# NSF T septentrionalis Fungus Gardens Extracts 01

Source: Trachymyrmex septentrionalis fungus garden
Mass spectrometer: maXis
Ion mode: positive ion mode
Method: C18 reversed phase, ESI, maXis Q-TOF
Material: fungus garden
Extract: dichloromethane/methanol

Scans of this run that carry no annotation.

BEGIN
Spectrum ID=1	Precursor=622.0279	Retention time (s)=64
ProductMz,norm. int. %
193.0211,8
264.9842,8
295.0350,8
297.8712,6
328.9504,7
338.9471,8
352.9955,8
360.8721,7
364.9634,7
370.8836,8
381.9075,7
394.9965,6
402.9044,9
422.1115,11
452.1011,7
481.8414,8
540.0045,16
622.0268,100
END

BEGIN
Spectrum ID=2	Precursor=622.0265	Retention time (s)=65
ProductMz,norm. int. %
329.9514,7
339.2813,6
352.0252,8
392.0697,7
394.9956,12
423.2717,7
452.7485,9
455.9929,12
458.9849,7
463.8186,7
473.0532,7
477.9864,6
506.0010,6
520.0888,6
540.0132,12
602.8644,9
615.0116,6
622.0320,100
END

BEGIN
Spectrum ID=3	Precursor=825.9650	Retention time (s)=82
ProductMz,norm. int. %
324.0511,21
334.9425,13
437.9508,13
486.9688,12
546.1418,15
546.9952,11
547.8223,12
567.7682,13
579.1080,13
643.9844,12
650.8709,15
683.9640,10
696.7719,14
723.0475,12
725.8704,14
729.1426,11
732.4318,20
825.9650,100
END

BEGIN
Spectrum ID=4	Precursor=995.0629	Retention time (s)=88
ProductMz,norm. int. %
241.1025,10
413.8047,8
474.8461,12
531.9873,13
644.8499,10
669.0490,10
712.9132,9
717.4905,9
721.9514,10
752.7935,11
754.3961,12
784.6926,9
798.0784,8
803.8723,8
922.0233,100
923.0043,27
924.0244,7
982.5726,5
END

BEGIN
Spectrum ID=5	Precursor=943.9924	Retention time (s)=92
ProductMz,norm. int. %
321.0845,6
335.9374,5
530.8646,6
577.3631,9
584.8647,5
598.8612,7
627.9775,7
642.6835,5
708.6352,7
713.9171,6
721.0630,6
766.6835,5
782.8297,7
788.8304,7
810.9846,5
921.8165,8
940.0357,6
943.9918,100
END

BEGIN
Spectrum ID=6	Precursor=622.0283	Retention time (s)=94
ProductMz,norm. int. %
307.8676,11
317.0344,9
318.0564,9
332.1892,7
332.9564,10
344.8786,7
361.1934,8
393.9711,15
398.8987,12
404.9749,10
419.8525,7
466.5273,8
477.9856,9
478.0289,8
540.0111,16
613.6333,8
613.8881,8
622.0334,100
END

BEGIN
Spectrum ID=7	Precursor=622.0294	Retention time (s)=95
ProductMz,norm. int. %
206.0562,5
312.9568,7
356.9381,7
381.7876,6
387.8922,8
411.4346,6
425.8533,6
456.9821,7
466.8276,6
467.2016,8
477.9848,25
502.3249,6
539.9988,12
540.0856,5
540.8275,6
541.0115,11
547.0838,8
622.0282,100
END

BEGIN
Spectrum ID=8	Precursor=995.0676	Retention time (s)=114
ProductMz,norm. int. %
189.0599,15
223.0992,10
385.1304,10
627.9023,10
636.8918,10
668.9195,13
685.9069,13
687.8312,12
690.8842,16
754.6179,10
763.3474,20
775.6486,11
780.4570,10
802.7021,17
922.0049,100
922.0748,15
923.0071,48
923.0930,18
END

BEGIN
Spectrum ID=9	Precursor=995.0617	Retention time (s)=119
ProductMz,norm. int. %
210.8198,11
227.0301,8
430.9353,14
485.8322,8
523.9604,10
586.7298,11
663.4395,13
675.9173,11
679.0603,8
679.9484,10
722.7883,10
762.8655,9
841.7070,10
842.6725,12
916.8541,10
922.0050,100
922.1727,10
923.0156,18
END

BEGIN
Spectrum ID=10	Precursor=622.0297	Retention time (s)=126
ProductMz,norm. int. %
280.9660,6
290.9253,6
328.3819,5
354.9847,3
373.9624,4
397.0354,4
404.9710,4
413.9677,4
437.2668,5
445.9389,6
455.9832,9
478.0052,7
478.0471,4
540.0087,14
560.3967,4
565.5587,6
587.2433,7
622.0288,100
END

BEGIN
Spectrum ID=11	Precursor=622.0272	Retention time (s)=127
ProductMz,norm. int. %
232.9394,8
307.9575,9
325.0969,11
359.0543,9
368.9756,6
378.9760,7
413.9775,7
430.9332,9
447.0046,12
490.7770,6
510.8911,6
513.0887,7
540.0010,26
544.9481,7
547.0201,10
558.0151,13
597.8848,8
622.0341,100
END

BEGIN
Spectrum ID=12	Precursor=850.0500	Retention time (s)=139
ProductMz,norm. int. %
362.9776,5
429.2114,8
433.0792,5
515.0952,8
526.1849,5
541.9131,6
589.9753,11
608.8395,7
613.8195,5
620.0298,7
636.9321,6
665.0214,5
675.9753,7
693.2409,5
756.1207,5
808.0042,100
808.9937,28
810.0071,8
END

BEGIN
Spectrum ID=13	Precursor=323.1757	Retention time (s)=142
ProductMz,norm. int. %
220.1029,5
230.0937,7
236.1112,15
237.1021,7
238.1144,5
262.1208,6
263.1410,7
274.1193,5
276.1347,6
280.1254,7
323.1726,100
END

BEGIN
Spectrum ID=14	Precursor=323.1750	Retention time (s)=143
ProductMz,norm. int. %
180.0827,6
184.0734,8
191.0729,6
210.0959,9
217.0336,3
233.0876,2
236.1063,17
238.1196,16
247.0914,7
247.8432,7
252.1216,4
270.9495,4
274.1299,6
323.1778,100
END

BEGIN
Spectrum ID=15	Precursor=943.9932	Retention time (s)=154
ProductMz,norm. int. %
224.1015,9
301.0724,16
407.1330,7
474.9035,8
531.2379,7
567.0218,8
571.0746,7
587.2081,7
619.0878,12
636.9012,7
646.3602,12
649.8051,7
709.8908,9
755.1628,9
770.0113,7
791.0664,10
848.8997,8
943.9997,100
END

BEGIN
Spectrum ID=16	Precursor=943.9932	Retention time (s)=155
ProductMz,norm. int. %
263.1222,12
305.9999,12
420.1133,11
500.9281,13
511.1073,11
561.5452,14
566.8753,18
589.4331,12
609.8632,14
625.0790,18
630.1731,18
635.0354,10
650.8177,13
713.0115,13
735.0892,12
776.9755,12
777.1183,9
943.9972,100
END

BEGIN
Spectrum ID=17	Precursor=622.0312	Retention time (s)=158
ProductMz,norm. int. %
199.0338,10
218.1612,10
323.0457,11
326.9713,14
333.0011,11
337.1027,15
340.8526,10
343.1699,10
371.1038,12
376.9885,10
379.0200,21
394.9711,10
408.0093,13
477.9887,11
488.5922,13
508.0368,11
540.0132,17
622.0338,100
END

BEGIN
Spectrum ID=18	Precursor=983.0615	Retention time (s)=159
ProductMz,norm. int. %
307.1520,7
323.0554,5
337.1248,5
454.2208,9
529.8228,7
532.9875,6
603.1317,5
622.0596,5
632.1017,5
648.7759,5
700.9245,7
726.0156,6
727.9208,5
728.8748,6
922.0111,100
922.9843,11
923.0409,12
944.0251,9
END

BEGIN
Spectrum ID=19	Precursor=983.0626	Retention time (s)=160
ProductMz,norm. int. %
307.8718,10
467.9888,8
492.9136,9
527.0030,9
535.0931,9
559.0106,9
559.8147,17
587.2313,9
609.5180,11
612.9540,8
636.4636,9
730.6867,13
869.8871,9
922.0146,100
923.0197,23
924.0222,12
943.9921,9
945.0024,10
END

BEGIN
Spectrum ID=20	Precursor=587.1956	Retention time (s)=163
ProductMz,norm. int. %
245.0680,13
295.1035,14
296.0261,11
308.9390,8
329.1141,8
385.2597,11
397.0210,8
403.2111,8
425.1778,8
430.9342,8
442.0181,10
455.1447,12
478.9212,9
493.1865,8
498.2328,10
503.9881,9
584.2770,8
587.1992,100
END

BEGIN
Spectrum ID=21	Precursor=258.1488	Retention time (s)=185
ProductMz,norm. int. %
165.0645,5
166.0787,10
170.0739,16
177.0666,8
182.0779,13
183.0854,6
184.0430,10
185.0957,44
186.0982,6
195.0791,53
195.2176,4
197.0571,4
213.0922,100
214.0908,28
255.0527,10
256.1544,6
256.2653,10
END

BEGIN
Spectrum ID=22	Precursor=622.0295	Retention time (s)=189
ProductMz,norm. int. %
195.1028,7
243.0460,7
261.0905,12
277.0755,9
309.0390,8
318.9261,9
320.0302,7
333.0984,7
401.2014,8
413.9935,7
419.2095,9
439.1548,7
449.0316,7
452.8733,10
540.0074,20
542.0692,7
558.0063,14
622.0349,100
END

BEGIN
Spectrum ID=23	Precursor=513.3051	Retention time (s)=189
ProductMz,norm. int. %
189.1031,17
190.0975,16
195.1168,21
207.1085,27
213.0463,19
288.9450,15
297.0721,17
299.1661,38
309.1821,100
327.1977,29
337.1169,15
345.2036,22
353.0230,15
387.2323,17
401.1648,16
405.1863,18
425.2591,18
441.2655,60
END

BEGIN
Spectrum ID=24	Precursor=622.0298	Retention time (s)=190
ProductMz,norm. int. %
184.9377,9
214.9908,10
235.0937,10
299.0135,12
303.1215,13
307.1599,13
384.9618,12
385.1682,13
387.9790,10
409.1035,11
410.7935,9
420.8542,11
428.0356,11
477.9903,19
485.2050,10
493.0797,9
540.0016,16
622.0240,100
END

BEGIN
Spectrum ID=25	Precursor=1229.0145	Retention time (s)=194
ProductMz,norm. int. %
349.1736,20
356.1703,13
377.2372,13
393.1896,14
554.2672,14
573.2148,19
624.0006,18
631.4364,16
653.9529,16
694.0992,15
775.6003,22
821.0692,18
854.1787,13
908.7236,15
1045.7438,17
1096.9940,14
1114.6218,13
1229.0177,100
END

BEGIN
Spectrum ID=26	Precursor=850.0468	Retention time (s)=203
ProductMz,norm. int. %
286.0778,8
308.1511,9
337.0979,13
366.0363,10
385.9671,11
413.1360,12
463.4742,9
466.2302,11
490.1450,10
519.3047,10
523.1621,8
524.2073,12
538.9314,9
563.9936,9
591.0140,9
619.6323,12
808.0000,100
809.0062,12
END

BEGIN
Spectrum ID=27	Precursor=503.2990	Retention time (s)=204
ProductMz,norm. int. %
173.0366,10
189.1704,13
223.0998,9
227.0680,9
249.1088,13
255.0862,9
305.1271,8
317.0735,9
320.9796,9
331.2227,8
334.9533,9
338.2565,9
417.8763,9
436.9955,9
484.1970,8
487.2914,8
500.3521,13
503.2949,100
END

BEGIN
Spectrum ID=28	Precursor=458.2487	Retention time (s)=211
ProductMz,norm. int. %
180.0889,13
184.0755,100
215.1282,12
228.0973,10
243.1558,8
250.9615,9
274.0725,10
279.0799,8
299.1567,9
311.1991,8
311.2609,10
317.2180,9
348.1562,10
350.9475,12
354.1528,9
379.0836,12
381.0846,9
386.1015,8
END

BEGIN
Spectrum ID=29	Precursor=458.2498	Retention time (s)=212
ProductMz,norm. int. %
184.0766,100
211.0349,10
225.1342,14
231.0337,12
231.9489,11
233.1140,10
261.0425,12
269.1967,12
280.1505,17
284.0954,13
295.1298,11
297.1705,11
300.1405,12
320.0606,10
354.9225,12
360.9639,12
381.0232,11
416.7695,12
END

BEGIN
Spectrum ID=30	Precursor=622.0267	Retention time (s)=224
ProductMz,norm. int. %
275.1160,10
291.0705,9
311.1870,10
396.9883,11
404.3005,9
412.1235,13
415.9709,9
480.0089,11
481.1753,12
496.2475,9
503.2739,10
530.7747,13
540.0004,9
583.3000,12
593.2849,11
595.2276,8
618.3386,12
622.0319,100
END

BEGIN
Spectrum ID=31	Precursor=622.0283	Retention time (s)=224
ProductMz,norm. int. %
227.1482,8
254.0735,10
291.1470,8
341.0583,12
347.1780,11
369.0241,11
393.9753,10
399.1377,12
404.0090,9
406.1299,12
435.1354,9
445.0830,9
455.9841,15
466.2010,9
500.9093,8
540.0058,12
547.0123,9
622.0245,100
END

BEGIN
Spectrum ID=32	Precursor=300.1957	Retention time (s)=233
ProductMz,norm. int. %
180.9786,12
198.1376,10
201.1494,9
220.0878,12
221.0847,7
224.1675,7
230.1118,9
234.9891,10
250.1381,9
263.0720,8
300.1989,100
END

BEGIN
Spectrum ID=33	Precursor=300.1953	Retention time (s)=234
ProductMz,norm. int. %
182.1119,26
184.1286,11
197.0510,12
198.1330,13
200.1425,14
202.1033,11
209.9078,16
212.8581,14
225.1179,14
237.0318,9
242.2427,15
255.2198,11
256.1173,11
275.0961,10
281.1119,5
285.1066,14
285.1662,13
300.1926,100
END

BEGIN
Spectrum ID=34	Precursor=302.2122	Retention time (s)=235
ProductMz,norm. int. %
184.1461,7
192.8995,5
200.1411,6
212.1563,6
217.0702,4
231.1006,4
236.0843,8
237.0827,2
239.1766,5
244.1367,5
259.1720,3
261.0688,11
293.0169,4
300.1971,22
302.2093,100
END

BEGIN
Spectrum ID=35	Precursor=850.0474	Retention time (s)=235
ProductMz,norm. int. %
319.0572,11
321.1223,10
329.2437,10
397.2829,14
419.0655,12
449.1354,10
475.2784,11
514.4286,19
518.3592,10
560.9579,10
588.9769,16
651.1490,11
671.0681,14
675.9821,10
729.2001,14
782.4955,11
807.9941,100
809.0104,25
END

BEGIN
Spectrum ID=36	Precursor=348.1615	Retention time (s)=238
ProductMz,norm. int. %
177.0166,20
184.0717,16
199.1416,11
203.1147,14
220.1072,16
227.1793,13
242.0833,12
244.1119,21
245.0354,11
256.1442,13
258.1114,14
259.2247,12
262.1228,100
263.1192,11
280.0780,15
283.1292,12
346.2513,12
348.1630,45
END

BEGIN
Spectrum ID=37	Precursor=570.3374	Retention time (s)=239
ProductMz,norm. int. %
183.1190,11
184.0737,100
210.9509,12
223.1147,10
247.0042,10
257.9660,11
272.0898,10
285.1346,13
347.2874,11
385.1990,13
387.1873,11
408.8491,10
423.3519,10
426.1730,13
426.2311,12
486.9548,15
489.2989,12
527.2592,12
END

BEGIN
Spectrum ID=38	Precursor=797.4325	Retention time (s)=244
ProductMz,norm. int. %
211.1478,22
259.1309,42
270.9891,24
447.2891,23
453.2927,28
465.3004,29
483.3171,26
488.1394,21
541.3144,23
567.3842,28
585.3808,48
586.3716,23
601.3757,32
602.3773,38
603.3779,100
604.3911,42
606.7959,24
691.2159,23
END

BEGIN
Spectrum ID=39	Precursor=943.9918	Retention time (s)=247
ProductMz,norm. int. %
266.1160,18
393.1891,22
408.4012,22
417.3355,20
419.2893,17
507.2007,17
533.3972,19
537.0844,17
552.1353,17
589.4045,19
636.2152,17
693.6729,26
749.8914,21
752.2368,17
790.0790,17
838.9246,19
866.3077,21
943.9970,100
END

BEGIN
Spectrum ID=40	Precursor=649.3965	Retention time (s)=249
ProductMz,norm. int. %
199.0755,12
215.1789,13
268.1021,10
335.1523,10
337.0969,11
377.0355,13
392.1379,9
407.1975,10
418.9813,13
426.3453,10
428.4099,14
463.1520,9
487.3402,100
488.3528,33
489.3529,13
555.1011,10
620.1984,16
647.3018,26
END

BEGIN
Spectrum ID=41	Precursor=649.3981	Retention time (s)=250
ProductMz,norm. int. %
299.2351,21
337.1026,20
346.7952,16
349.2148,18
373.2347,16
406.1936,16
408.9794,16
415.1935,19
469.3377,23
487.3402,100
487.4079,28
488.3414,39
494.3372,21
542.3057,17
554.9260,20
572.0442,17
587.0926,17
647.3308,19
END

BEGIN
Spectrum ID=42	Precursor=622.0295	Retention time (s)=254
ProductMz,norm. int. %
213.1608,10
251.1271,12
281.1874,8
295.1848,9
335.1906,11
344.0913,10
365.2057,11
399.1875,9
402.1790,8
470.0228,9
475.9809,9
481.0199,8
489.1182,10
531.0646,10
534.3165,9
540.0054,18
541.2604,10
622.0233,100
END

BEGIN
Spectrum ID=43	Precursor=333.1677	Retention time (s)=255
ProductMz,norm. int. %
179.0724,14
183.1134,12
189.1194,12
197.1365,14
202.1068,15
211.1464,10
213.1267,14
216.1196,13
224.1051,13
237.0930,13
259.1703,11
266.0546,12
266.1552,11
269.1938,100
271.0942,12
298.1807,11
314.1753,20
331.2143,23
END

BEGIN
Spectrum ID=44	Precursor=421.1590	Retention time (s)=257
ProductMz,norm. int. %
169.1029,16
173.1358,12
181.0791,11
197.0978,25
208.0719,11
213.0668,12
225.0917,100
225.2740,10
226.0910,18
242.0465,11
249.1769,11
270.0535,10
282.0570,11
317.9441,11
328.1701,9
348.1233,11
366.9579,10
403.0373,10
END

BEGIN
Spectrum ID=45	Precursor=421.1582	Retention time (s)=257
ProductMz,norm. int. %
172.0929,16
182.0684,15
225.0922,100
226.0931,28
267.0304,19
270.0571,32
271.0555,12
282.0528,16
300.1073,13
331.1475,13
352.1105,13
359.0417,16
360.1876,13
376.2812,15
380.1470,12
401.2310,14
402.2385,14
403.1800,13
END

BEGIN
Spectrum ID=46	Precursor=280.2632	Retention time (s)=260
ProductMz,norm. int. %
178.0798,17
184.1252,17
197.0864,12
202.0730,12
204.0797,5
207.0803,13
210.2263,21
218.0300,15
220.0801,13
221.1380,15
233.1292,26
235.0634,9
240.1693,20
245.0960,14
265.0841,11
280.2613,100
END

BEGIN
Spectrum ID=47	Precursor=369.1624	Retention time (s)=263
ProductMz,norm. int. %
200.1499,11
214.0670,15
218.1563,24
221.1291,14
224.0583,15
231.1752,15
242.0717,23
243.0660,14
252.0477,19
253.0485,16
270.0605,100
271.0583,23
276.1859,11
278.9396,14
286.1851,11
288.0775,31
298.9367,14
351.1823,13
END

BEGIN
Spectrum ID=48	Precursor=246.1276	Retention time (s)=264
ProductMz,norm. int. %
230.0988,17
231.1084,12
232.0981,4
244.1132,30
246.1291,100
END

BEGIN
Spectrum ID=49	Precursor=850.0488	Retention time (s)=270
ProductMz,norm. int. %
185.9657,8
191.1295,11
277.1696,9
347.1732,15
348.1728,8
361.2232,13
377.0417,11
471.2830,9
473.2086,12
500.1651,12
660.1814,8
672.2918,8
744.2878,11
746.1346,10
807.9874,100
808.0726,8
809.0005,26
848.4281,9
END

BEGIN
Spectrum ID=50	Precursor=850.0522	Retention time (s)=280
ProductMz,norm. int. %
191.1915,8
229.1532,8
244.2072,8
255.1143,8
327.1961,8
361.0926,8
391.2038,8
406.2633,9
413.2144,11
419.2811,8
463.1674,9
497.2187,9
582.1612,8
671.3707,10
808.0059,100
808.9966,23
826.8884,9
847.4331,9
END

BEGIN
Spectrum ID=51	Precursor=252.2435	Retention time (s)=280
ProductMz,norm. int. %
237.1304,10
237.1976,13
252.2434,100
END

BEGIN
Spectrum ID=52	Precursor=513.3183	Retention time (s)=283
ProductMz,norm. int. %
215.1891,8
217.0178,8
223.1094,8
225.1341,10
251.0984,10
263.1367,9
287.2316,8
333.3331,11
355.9943,9
431.1577,8
453.2593,15
454.2605,16
455.2742,32
456.2693,9
469.2701,9
497.2916,8
511.3024,15
513.3187,100
END

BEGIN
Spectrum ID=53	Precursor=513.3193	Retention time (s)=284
ProductMz,norm. int. %
205.1439,8
217.0338,9
253.1595,7
259.0565,8
263.1635,8
265.1907,8
274.1495,8
279.1422,12
305.0777,8
316.2170,10
356.1814,8
403.1629,8
431.1550,8
455.2807,9
469.2896,9
497.2932,9
511.2979,20
513.3191,100
END

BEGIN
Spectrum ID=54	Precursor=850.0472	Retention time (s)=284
ProductMz,norm. int. %
184.0735,10
186.1430,10
217.1972,11
225.0191,8
239.1772,7
257.1607,8
347.1983,8
411.0808,9
442.0836,12
498.0998,8
556.7659,8
621.3854,8
639.1721,11
668.1488,7
676.2422,8
699.2317,9
808.0018,100
809.0046,20
END

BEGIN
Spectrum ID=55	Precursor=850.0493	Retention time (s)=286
ProductMz,norm. int. %
175.9948,12
184.0777,12
241.0275,12
266.0696,11
271.1649,13
305.1201,11
311.1782,13
338.1235,13
342.9647,14
408.0510,12
412.1895,13
436.1567,16
564.1942,12
577.3382,13
808.0005,100
809.0251,27
838.2264,12
846.4246,12
END

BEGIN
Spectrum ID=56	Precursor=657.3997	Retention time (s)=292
ProductMz,norm. int. %
241.1508,19
290.1947,19
299.0209,17
299.1821,21
342.1962,18
377.1179,17
396.1239,19
398.2051,27
411.2933,17
414.0917,17
434.1862,20
460.2444,18
483.1956,17
535.7088,18
584.2814,19
611.0171,19
637.2953,17
657.3983,100
END

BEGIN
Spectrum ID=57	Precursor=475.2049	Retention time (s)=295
ProductMz,norm. int. %
175.1487,9
183.0826,11
191.1088,9
195.1230,8
197.0448,9
225.0896,32
229.1575,9
231.0913,9
265.1591,12
270.0597,100
271.0594,17
278.1182,8
296.2120,8
343.1862,8
349.0601,9
376.0994,27
395.2957,9
456.2761,10
END

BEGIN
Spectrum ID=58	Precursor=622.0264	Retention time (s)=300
ProductMz,norm. int. %
243.0948,16
294.1961,15
307.0570,17
333.1986,17
337.1095,14
353.9647,13
365.0315,16
468.9316,15
479.2140,14
494.2262,18
513.0325,16
546.3200,16
559.1016,12
562.0394,14
577.3195,16
602.2819,12
619.3655,17
622.0287,100
END

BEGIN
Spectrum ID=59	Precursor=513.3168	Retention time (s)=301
ProductMz,norm. int. %
178.0555,4
191.1784,4
193.1220,3
203.0581,4
231.1411,4
276.1275,3
335.0205,3
373.1052,3
382.2320,4
389.1614,3
414.9578,4
457.1969,3
471.2449,4
476.6713,4
495.2901,5
511.2833,6
511.3015,7
513.3146,100
END

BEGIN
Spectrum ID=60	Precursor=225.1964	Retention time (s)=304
ProductMz,norm. int. %
179.0355,8
183.0851,11
187.0195,10
190.9968,5
197.0285,8
225.1956,100
END
